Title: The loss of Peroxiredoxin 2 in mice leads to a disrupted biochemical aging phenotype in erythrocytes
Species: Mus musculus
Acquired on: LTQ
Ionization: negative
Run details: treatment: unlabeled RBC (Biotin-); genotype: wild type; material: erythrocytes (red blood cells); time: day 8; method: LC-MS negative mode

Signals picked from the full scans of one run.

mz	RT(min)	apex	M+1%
796.4	5.26	1.5e3	-
144.4	5.27	7.6e3	-
730.3	5.27	6.8e3	-
763.9	5.27	3.8e3	-
420.9	5.27	3.7e3	-
140.2	5.27	3.4e3	-
876.4	5.27	1.9e3	-
466.6	5.27	1.4e3	-
238.4	5.28	1.3e4	-
257.3	5.28	1.0e4	-
288.5	5.28	7.3e3	-
304.4	5.28	2.7e3	-
857.5	5.28	1.3e3	-
337.0	5.28	7.8e3	-
139.2	5.28	7.1e3	-
596.7	5.28	4.4e3	-
576.1	5.28	3.5e3	-
721.0	5.28	3.0e3	-
558.1	5.28	2.6e3	-
532.7	5.28	2.6e3	-
432.4	5.29	1.3e4	-
307.2	5.29	1.2e4	-
181.2	5.29	1.2e4	-
619.0	5.29	1.1e4	-
776.5	5.29	9.9e3	74
437.0	5.29	9.1e3	-
790.6	5.29	8.8e3	-
394.2	5.29	8.7e3	-
153.3	5.29	8.4e3	-
554.4	5.29	8.4e3	-
545.3	5.29	8.2e3	-
660.3	5.29	8.2e3	-
245.2	5.29	7.9e3	-
630.7	5.29	7.5e3	-
154.1	5.29	7.3e3	-
531.1	5.29	7.2e3	-
612.3	5.29	7.1e3	-
220.7	5.29	6.5e3	-
496.6	5.29	5.5e3	52
247.1	5.29	5.5e3	-
